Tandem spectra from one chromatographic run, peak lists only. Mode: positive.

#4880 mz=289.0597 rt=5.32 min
243.0587;54
215.0573;22
214.0177;32
197.0506;22
186.0294;100
168.0137;22
158.0327;59
146.1505;22
140.0183;54
124.0420;22
112.0251;43
86.0963;22
65.9802;11
59.0005;11

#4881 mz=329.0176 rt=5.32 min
243.0521;13
186.0275;13
123.0657;6
120.0320;6
119.8550;6
119.0164;6
116.0727;6
114.9595;13
112.0191;6
108.0420;6
98.9846;100
80.9757;26
75.9985;6
61.9368;6

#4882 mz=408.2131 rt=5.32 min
381.2653;18
235.1121;18
205.1214;44
204.0962;18
144.0699;18
138.0579;35
126.0567;100
118.0906;18
103.0111;18
98.9902;18
84.0508;18
70.0691;9
65.0769;9
45.0476;9

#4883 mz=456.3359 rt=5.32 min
456.3379;43
244.1730;100
185.1678;29
182.0827;14
174.0326;29
173.2252;14
168.0429;14
139.8388;14
129.1029;14
126.0536;14
116.0727;14
59.9510;14
49.9012;14
48.0718;14

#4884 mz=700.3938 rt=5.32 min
700.3987;100
475.2667;75
253.0093;25
240.2056;25
233.9800;25
228.1757;25
213.0936;25
209.9500;25
195.8215;25
179.2098;25
176.8732;25
139.9385;25
96.8887;25
96.0674;25

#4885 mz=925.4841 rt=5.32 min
925.4819;100
710.5068;15
685.2950;15
475.2820;15
258.8932;7
247.7192;7
239.8246;7
210.2270;7
200.0388;7
195.8176;7
191.8360;7
161.0183;7
139.0472;7
130.9940;7

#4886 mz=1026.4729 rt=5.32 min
1026.4729;100
1001.1996;10
925.4776;20
846.9275;10
316.9629;10
302.9619;5
295.2668;5
204.8820;5
197.8623;5
193.0330;5
188.1959;5
161.0343;5
158.9332;5
158.1723;5

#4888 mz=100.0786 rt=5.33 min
100.0768;100
87.1138;33
80.9225;33
70.8985;33
65.0622;33
59.0567;33
58.0330;100
56.0493;29
55.0386;29
47.9218;33
45.9949;29
43.0194;33
42.0370;33
41.0271;29

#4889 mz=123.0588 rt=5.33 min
123.0594;22
106.0311;4
96.0481;4
94.0682;10
82.0516;4
80.0513;100
78.0360;38
53.0396;11
42.0351;73
41.0271;12

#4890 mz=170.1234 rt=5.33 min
170.1225;100
135.0690;1
128.0750;6
124.0890;1
100.0782;1
96.0853;1
84.0818;4
83.0758;3
82.0669;1
58.0683;1
55.0584;1
44.0496;1

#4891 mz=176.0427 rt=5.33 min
170.1225;100
128.0766;6
114.0392;6
112.0251;6
83.0770;6
82.0669;6
73.0313;6
72.0832;6
71.0726;9
70.0632;9
62.9908;6
58.0662;6
56.0514;6
46.9963;6

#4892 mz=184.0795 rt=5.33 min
184.0775;8
166.0684;8
149.0394;13
125.0018;100
121.0442;8
111.0070;8
101.0083;11
98.9874;51
86.0976;90
83.0015;39
71.0726;38
69.0704;5
60.0817;11
45.0354;8

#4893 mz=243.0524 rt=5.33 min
142.0227;40
125.0049;100
102.9726;20
100.9730;40
99.9911;20
98.9790;40
88.0436;20
86.1015;40
85.0731;20
82.9976;20
82.0656;20
81.0718;20
70.0632;20
68.0498;20

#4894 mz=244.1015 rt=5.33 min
218.9930;24
156.0795;24
143.0344;24
110.0717;100
101.0097;24
95.0590;24
84.0496;36
83.0642;24
71.1058;12
70.0691;36
56.0482;12
46.0302;24
42.9780;12
41.0388;12

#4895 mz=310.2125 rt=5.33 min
310.2087;80
254.1462;60
236.1325;80
213.1325;60
189.0800;60
188.0803;80
180.0706;100
171.0733;80
152.0760;60
130.0900;40
123.0735;40
116.0742;40
81.0465;40
70.0667;40

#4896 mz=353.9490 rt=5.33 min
341.9208;49
340.9210;65
330.9246;16
313.9252;16
312.9150;22
310.2161;11
285.9048;100
104.0736;11
97.0312;5
96.9081;5
89.9061;5
62.9306;16
59.0513;5
43.0121;5

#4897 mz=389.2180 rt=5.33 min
214.9439;20
207.0400;20
197.1394;60
193.0975;20
169.1432;100
134.1575;20
131.0407;20
130.0643;20
129.0566;80
111.0544;40
72.0784;20
70.0655;60
60.0468;20
58.0737;20

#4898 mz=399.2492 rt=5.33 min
399.2462;100
340.9314;69
250.1050;86
203.1576;34
197.0960;34
172.1098;34
136.0655;52
129.0582;52
127.0892;34
116.0757;34
102.0562;34
97.0326;52
71.0856;34
70.0655;34

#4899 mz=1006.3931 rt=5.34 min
1006.3914;100
855.2175;11
499.3768;16
428.0535;16
399.2574;11
397.2914;11
264.7762;5
233.8833;5
201.1435;5
190.0048;5
185.1544;5
179.8481;5
102.0562;11
97.9568;11

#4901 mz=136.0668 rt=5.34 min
136.0671;40
119.0378;100
117.0635;2
109.0566;6
107.0567;4
96.9648;2
94.0450;9
92.0293;19
91.0558;9
82.0414;6
67.0311;9
65.0179;2
59.9902;2
55.0333;4

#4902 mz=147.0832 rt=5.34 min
136.0704;11
133.9606;17
119.0424;17
117.0696;11
105.9602;17
101.0167;40
91.0531;23
84.0830;57
74.0074;11
64.9273;100
60.0490;11
58.9940;11
56.0524;17
44.0496;31

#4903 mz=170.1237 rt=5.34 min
170.1224;100
135.0722;1
128.0718;7
124.0921;2
100.0782;1
97.0811;1
96.0825;1
84.0792;3
83.0719;2
82.0656;1
58.0662;1
55.0573;1

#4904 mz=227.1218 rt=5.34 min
210.0884;8
170.1206;100
130.0563;20
128.0765;12
113.0044;8
98.0723;16
97.0838;8
85.0329;8
84.0817;36
83.0860;8
81.0465;8
70.0655;8
42.0342;4
40.9650;4

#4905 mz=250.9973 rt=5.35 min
223.9812;100
216.1241;9
196.9756;46
176.8732;6
130.0675;3
124.9766;3
124.0044;3
122.8412;3
98.9846;9
98.0709;3
96.0467;3
72.0820;6
59.0545;6
41.0433;3

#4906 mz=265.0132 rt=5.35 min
251.9932;11
223.9833;49
196.9717;22
163.9778;11
144.0547;22
122.0761;100
84.0792;5
81.0465;16
72.9905;5
72.0868;5
70.0691;5
51.9308;5
44.0198;5
42.0342;5

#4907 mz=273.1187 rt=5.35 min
189.1437;10
183.0949;10
169.0975;10
152.0760;10
141.0713;69
126.0520;10
123.0578;100
100.0121;10
89.8768;10
84.0779;10
81.0465;20
58.9530;10
56.9938;10
43.0194;20

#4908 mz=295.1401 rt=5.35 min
236.1066;11
174.0659;11
156.0566;11
148.0630;17
136.9455;6
126.0488;6
123.9403;6
122.0761;6
120.0812;100
104.0836;6
103.0610;6
98.0570;6
72.0701;6
69.0715;6

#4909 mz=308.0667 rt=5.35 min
245.0455;50
244.0544;50
187.0294;100
162.0274;50
159.0342;50
151.0517;75
142.0444;50
121.9317;25
120.0843;25
116.0167;75
112.0250;25
109.1021;25
84.0470;50
76.0279;50

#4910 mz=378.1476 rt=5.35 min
233.0758;28
231.0911;70
179.1119;42
174.0622;42
162.0292;70
146.0690;100
128.0781;14
120.0797;14
119.8950;14
116.0212;14
84.0495;14
76.0255;56
70.0714;28
40.9641;14

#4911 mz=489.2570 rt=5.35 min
489.2563;48
392.2011;24
342.2014;36
279.1113;48
231.0911;24
211.1531;100
183.1519;62
148.0647;24
104.0578;24
86.0963;12
76.8820;12
70.0702;24
64.9681;12
48.9311;12

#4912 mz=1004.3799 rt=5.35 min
1004.3770;100
1001.2661;7
956.3771;7
884.7634;7
497.3594;16
428.0651;7
395.2854;7
243.7932;7
241.0405;3
211.1531;7
186.9890;3
184.1861;3
181.8514;3
175.9548;3

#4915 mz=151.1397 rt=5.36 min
93.0838;74
92.0993;100
74.0242;37
73.0576;37
64.9692;37
62.0130;37
61.0122;74
59.0609;37
49.0609;56
47.9665;19
46.0368;37
45.0363;19
44.0505;19
42.0360;19

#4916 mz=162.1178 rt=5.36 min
103.0409;50
102.0887;50
85.0354;50
84.0456;100
78.9872;75
60.0827;75
58.0672;100
57.0352;25
56.0492;50
55.0562;50
45.0580;25
44.0496;50
43.0175;50
41.0388;25

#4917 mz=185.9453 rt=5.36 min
126.0944;100
101.0180;100
84.9952;100
82.0630;50
80.0474;50
74.0593;50
71.0512;50
70.0549;50
69.0364;50
68.0474;50
67.0564;50
57.0712;100
48.0094;50
43.0203;50

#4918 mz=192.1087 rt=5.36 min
149.1198;16
147.1084;100
146.8682;16
146.0977;32
133.0916;16
122.0387;16
119.0638;16
107.0522;16
73.0108;16
60.0478;16
55.9703;16
48.9153;16
47.9597;16
44.0514;16

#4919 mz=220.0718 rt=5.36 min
157.0782;100
128.0605;100
97.9177;50
86.9957;50
86.0649;50
73.0504;50
72.0485;50
71.0666;50
70.0666;100
63.9514;50
58.9951;100
57.0840;50
53.0364;50
44.0505;50

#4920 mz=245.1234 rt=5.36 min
142.0359;25
140.0730;20
132.0721;12
116.0756;8
114.0585;26
102.9710;16
100.0781;40
86.0623;53
84.9110;8
84.0855;8
80.0487;8
70.0666;100
60.0827;29
58.0661;35

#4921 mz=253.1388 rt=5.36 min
245.1487;16
178.9857;16
124.1138;16
110.0715;100
102.0561;8
99.0586;8
96.0865;16
95.0630;8
93.0472;16
87.0573;8
86.0662;8
83.0628;16
70.0678;16
55.0187;8

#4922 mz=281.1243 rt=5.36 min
151.0291;18
150.0325;18
149.0306;18
120.0826;100
110.0730;18
107.0406;9
103.0566;18
93.0716;18
91.0061;9
88.0317;9
85.0315;9
84.0469;9
58.0736;9
40.9632;18

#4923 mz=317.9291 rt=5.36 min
225.9328;19
209.9090;19
182.8875;19
161.9628;95
150.9152;19
147.9790;19
136.0440;19
133.9328;100
120.0857;9
97.0685;9
84.8994;9
63.0778;9
59.9727;9
46.0587;9

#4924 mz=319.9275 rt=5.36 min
317.8889;40
184.8828;40
182.8893;40
163.9668;40
161.9646;40
159.0907;40
135.9325;100
133.9344;40
90.1060;20
85.0600;20
76.0009;20
72.0843;20
70.8771;20
40.9623;40

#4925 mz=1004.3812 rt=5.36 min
1004.3937;100
619.6989;8
497.3557;23
428.0704;12
292.1234;4
278.7636;4
271.2871;4
261.0978;4
222.8970;4
212.0810;4
209.0730;4
188.1167;4
159.0925;4
145.8820;4

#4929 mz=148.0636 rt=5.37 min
120.0134;11
102.0051;9
88.0251;16
86.0610;39
84.0804;11
74.0061;100
68.0498;65
67.0530;9
58.0683;6
55.9819;6
46.9963;26
44.9788;4
44.0505;8
41.0379;4

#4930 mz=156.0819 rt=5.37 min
110.0746;100
95.0630;14
93.0486;38
83.0616;70
82.0541;25
81.0477;5
74.0061;2
69.0516;2
68.0521;3
67.0438;2
66.0372;3
56.9705;2
56.0503;13
54.0360;2

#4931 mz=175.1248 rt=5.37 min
130.0996;6
116.0757;2
84.0830;2
82.0529;2
74.0049;2
72.0844;3
70.0667;100
60.0566;9
43.0554;3

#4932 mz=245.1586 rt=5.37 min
245.1555;100
215.1499;5
142.0377;13
140.0765;8
132.0722;5
116.0726;5
114.0571;10
100.0754;16
98.0653;5
86.0610;20
80.0513;5
70.0679;48
60.0806;31
58.0683;10

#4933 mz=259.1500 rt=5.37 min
245.1577;31
209.9234;16
201.0956;16
175.1243;100
158.0962;31
154.0913;16
130.1012;16
128.0065;16
116.0757;50
115.0875;16
98.9776;23
71.0702;16
70.0690;43
60.0566;31

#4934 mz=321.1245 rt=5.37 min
175.1243;20
163.9741;20
148.0647;30
146.0672;30
130.0547;41
104.0549;100
102.0576;30
98.0681;20
85.0769;10
84.0456;73
61.9202;10
61.0101;20
57.9217;10
56.0524;20

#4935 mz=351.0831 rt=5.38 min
351.0870;100
227.1281;20
210.8999;20
203.9395;20
201.9474;20
183.1348;20
171.9456;20
148.0612;20
143.9788;20
130.0563;40
123.1139;20
116.0848;20
86.0819;20
58.0683;20

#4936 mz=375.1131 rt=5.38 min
375.1131;100
278.9915;20
260.1315;20
259.0695;20
227.9612;20
194.1847;20
181.0317;20
174.1048;20
168.1047;20
163.0863;20
138.1553;20
131.8462;20
119.9088;20
70.0667;20

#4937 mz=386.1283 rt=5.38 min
311.0978;13
257.0805;26
238.9938;13
211.0795;13
169.1413;13
154.0477;100
127.0400;13
117.1243;7
106.1295;7
84.0469;13
76.0389;7
74.0049;7
70.0714;7
42.9144;7

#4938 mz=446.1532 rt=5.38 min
446.1518;100
277.0559;7
273.0146;7
260.1134;7
256.9476;7
250.9479;7
196.0969;7
169.0901;7
154.0442;14
151.8681;7
142.0527;7
130.0611;7
91.0893;7
58.9153;7

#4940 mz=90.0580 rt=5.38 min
44.0524;100

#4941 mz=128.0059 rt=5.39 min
86.9067;6
82.0669;16
81.0439;3
70.8867;3
69.0481;3
56.9662;6
55.0552;34
54.0339;3
53.0375;3
46.0320;3
45.0005;3
44.0515;100
42.0333;9
41.0397;3

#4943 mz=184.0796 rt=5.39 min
184.0793;5
166.0629;6
125.0033;80
111.0084;5
104.1080;8
98.9860;36
86.0976;55
82.9989;11
80.9744;5
71.0737;21
68.0521;100
60.0839;6
58.0662;19
45.0335;12

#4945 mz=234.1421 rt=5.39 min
217.1148;40
173.0864;40
157.9938;40
155.0785;40
127.0812;20
113.0508;20
111.0484;100
101.0634;20
98.9804;60
85.0342;100
83.0514;20
72.0796;20
70.0655;20
57.0342;20

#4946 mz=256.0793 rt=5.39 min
230.1116;33
210.1557;33
176.0331;33
155.0820;33
141.0395;33
138.0579;33
124.0451;100
107.0858;33
85.0290;67
83.0476;33
69.0341;33
62.0408;33
59.0513;33
57.0331;33

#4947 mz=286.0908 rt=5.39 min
209.9744;50
200.0209;50
195.0827;50
140.9644;50
136.0490;50
128.0097;50
123.1218;50
98.9804;50
95.0932;100
94.9288;50
90.0474;50
82.0656;50
56.9662;50
51.9298;50

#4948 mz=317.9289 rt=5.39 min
225.9330;40
217.0630;40
209.9092;40
161.9648;80
146.9603;20
136.0441;20
133.9313;100
132.0771;20
130.0868;20
128.0097;20
109.9861;20
108.0419;20
93.0459;20
90.0554;40

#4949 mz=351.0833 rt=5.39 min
351.0845;100
310.2284;25
303.9509;25
271.1254;25
248.9483;25
243.0499;25
166.1209;25
159.0980;25
155.0260;25
137.8433;25
134.0273;25
133.0625;25
115.9955;25
81.9485;25

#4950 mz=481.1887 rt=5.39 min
481.1858;100
407.1305;8
384.1300;11
244.8454;4
224.0695;4
201.0976;11
174.0770;4
173.1752;4
167.0441;4
150.0327;4
146.0707;4
80.9111;4
69.0236;4
67.0323;4

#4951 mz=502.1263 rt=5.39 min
481.1889;26
399.0917;43
324.0705;26
277.0326;17
258.0549;84
245.0609;17
243.0520;100
201.0398;17
197.0466;17
183.0264;26
170.0326;17
155.0365;34
151.0569;17
140.0216;34

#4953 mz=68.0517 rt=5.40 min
68.0509;100
58.2344;50
54.7875;43
54.4074;43
53.2167;50
53.0027;43
52.8974;43
50.0234;50
45.9100;43
45.0693;43
43.9480;43
42.0360;100
41.0424;100
40.0900;50

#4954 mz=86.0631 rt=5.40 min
86.0623;8
68.0509;100
63.0298;7
61.0759;7
60.0337;7
58.0661;24
57.0585;7
56.0492;16
53.0303;7
50.9731;8
44.0514;8
43.0544;8
42.0351;7
41.0397;24

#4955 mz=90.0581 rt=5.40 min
44.0505;100

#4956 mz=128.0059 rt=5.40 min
86.0662;9
83.0590;9
82.0681;61
79.9821;18
71.9555;9
70.0690;18
69.0469;9
56.9651;35
55.0541;44
54.0401;9
44.9976;9
44.0524;100
42.0342;18
40.9722;9

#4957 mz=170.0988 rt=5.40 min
152.0880;3
128.0748;3
124.0888;25
111.0824;3
110.0730;100
109.0639;3
107.0610;5
97.0782;3
96.0687;6
83.0642;11
81.0477;15
68.0498;3
57.0458;3
55.0541;3

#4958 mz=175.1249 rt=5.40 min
170.1260;4
130.1091;4
116.0726;4
112.0904;4
100.0233;3
98.0611;4
87.0455;3
84.0855;4
74.0085;3
72.0831;4
71.0488;3
70.0666;100
60.0544;22
43.0286;3

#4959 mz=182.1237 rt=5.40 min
182.1224;16
136.0817;40
123.0468;62
122.1008;18
119.0515;49
117.0588;7
107.0552;9
98.9761;18
96.0838;7
95.0534;43
91.0557;100
83.0014;7
77.0397;9
70.0678;9

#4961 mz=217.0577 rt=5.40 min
146.0128;12
128.0065;61
116.0741;30
109.9934;30
98.9789;24
97.9985;18
83.0501;12
81.9955;12
74.0641;24
70.0655;79
56.9651;100
56.0492;12
55.0562;6
44.0496;12

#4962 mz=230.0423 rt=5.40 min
212.0340;31
152.0187;31
147.9774;100
128.0049;31
109.9404;16
104.9355;16
99.9826;31
98.9789;100
98.1334;16
79.9746;16
72.9592;16
70.0714;31
56.9683;47
44.0514;16

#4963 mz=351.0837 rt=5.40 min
351.0790;100
349.0832;50
336.3844;50
300.0455;50
295.0251;50
224.8526;43
219.8088;43
218.7558;43
216.9159;43
215.1787;43
202.9452;50
98.9803;100
87.9262;50
54.0835;50

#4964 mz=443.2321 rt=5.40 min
407.2096;8
340.9414;8
264.1475;12
213.1303;100
199.1154;8
169.1357;4
162.0255;4
147.9791;4
140.0182;4
132.0770;8
116.0680;12
94.8904;4
74.0641;12
70.0666;30

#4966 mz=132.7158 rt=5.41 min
91.0611;8
90.0593;9
88.0871;3
87.0665;4
72.0581;2
69.0563;4
45.0542;74
44.0514;100
43.0304;28

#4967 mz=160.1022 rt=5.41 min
114.0930;8
100.0781;100
91.0611;8
88.0646;4
87.0442;4
85.9385;4
72.0843;8
70.0678;8
60.0827;4
58.9994;4
58.0661;4
57.0564;4
44.0505;4
43.0148;4

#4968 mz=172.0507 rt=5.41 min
154.1243;9
126.0487;5
111.0750;9
110.0715;5
95.9227;5
87.0429;5
82.9988;9
67.0483;5
61.0638;5
58.0683;9
44.0524;9
42.9770;4
42.0260;5
40.9614;100

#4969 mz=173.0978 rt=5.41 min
159.0535;14
116.0756;14
112.9281;14
112.0101;14
96.0507;14
86.0636;42
83.9812;14
82.0643;14
70.0702;100
68.0567;14
58.0683;14
44.9646;14
42.0342;28
40.9605;42

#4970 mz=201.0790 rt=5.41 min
119.9179;25
119.0714;25
115.0890;25
112.0249;50
101.1297;25
99.9811;50
98.9817;100
91.9429;25
82.9988;50
82.0210;25
71.0523;25
70.0478;25
67.0472;25
58.0672;50

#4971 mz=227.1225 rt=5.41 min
224.8715;40
128.0048;40
124.0904;60
110.0715;80
97.9915;20
96.0673;20
85.8916;20
84.9952;20
84.0842;100
83.0629;40
80.0613;20
72.0819;20
56.9641;40
43.0166;20

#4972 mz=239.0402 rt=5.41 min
217.1291;25
209.8500;25
153.9167;21
153.1418;21
151.1725;21
151.0620;21
149.9792;21
149.0117;21
147.1136;21
145.9754;21
141.1579;21
98.9761;100
61.0770;25
48.9989;25

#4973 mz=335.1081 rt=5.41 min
322.7484;50
317.0901;50
203.1434;50
195.9157;25
185.0376;50
176.8319;25
145.1023;25
144.1204;50
133.0835;75
132.0802;100
123.8400;25
123.0562;25
84.0649;25
74.0532;25

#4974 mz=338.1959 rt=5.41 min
338.1937;35
175.1279;53
158.0944;71
144.1221;35
136.0817;100
112.0577;18
101.0604;18
98.9873;35
72.0807;18
70.0666;53
66.9494;18
60.0598;35
59.0361;18
58.0704;18

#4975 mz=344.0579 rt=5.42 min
327.1030;50
273.0190;75
174.9959;50
156.9602;25
154.0493;25
136.0751;25
132.0786;25
111.9297;25
105.8545;25
98.9859;100
90.0620;25
89.0658;50
88.0422;25
51.9834;25

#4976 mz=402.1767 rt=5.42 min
182.0237;11
170.0361;21
157.1733;11
134.1313;11
127.0399;11
115.0377;21
109.0272;11
104.1179;11
90.0567;100
85.0341;11
73.0336;11
57.0299;11
55.9787;11
44.0496;32

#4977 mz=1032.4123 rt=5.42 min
1032.4102;100
525.3931;16
423.3180;16
235.8451;8
206.8699;8
200.2095;8
194.2355;8
156.0179;8
149.8467;8
109.9109;8
108.1456;8
90.0567;8
65.0043;8
53.0651;8

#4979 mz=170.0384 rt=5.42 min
152.0880;9
128.0796;9
126.1244;9
124.0872;18
110.0760;100
107.0653;9
97.0865;9
93.0635;9
84.0842;9
83.0629;18
81.0565;9
70.0655;14
56.0503;9
44.0496;9

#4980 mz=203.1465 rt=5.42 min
144.1069;4
143.1199;18
126.0960;3
125.1116;2
114.0946;60
98.0610;2
84.0830;100
72.0819;50
70.0643;5
60.0446;6
55.0552;5

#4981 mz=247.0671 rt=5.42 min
98.9873;100
80.9743;5
57.0341;3

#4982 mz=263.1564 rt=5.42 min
132.0802;100
90.0580;41
44.0505;4

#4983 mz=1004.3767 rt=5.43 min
1004.3715;4
132.0818;100
90.0580;31

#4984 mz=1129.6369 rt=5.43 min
1129.6331;100
1088.8153;22
1004.3760;33
669.7476;22
497.3558;33
411.7454;22
379.3546;11
377.7769;11
373.9162;11
372.2061;11
369.4240;11
367.1451;11
361.3836;11
170.0471;22

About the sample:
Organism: Homo sapiens
Mass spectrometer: ABI Sciex 6600 TripleTOF
Preparation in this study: Cells extracted with acetonitrile:methanol:water 2:2:1 with labeled internal standards, homogenized, sonicated, dried, reconstituted in 50% acetonitrile; HILIC (BEH Amide) UPLC with TripleTOF 6600 IDA, positive mode.
Genotype: wild type
Strain: MCF-7
Material: breast cancer cells
This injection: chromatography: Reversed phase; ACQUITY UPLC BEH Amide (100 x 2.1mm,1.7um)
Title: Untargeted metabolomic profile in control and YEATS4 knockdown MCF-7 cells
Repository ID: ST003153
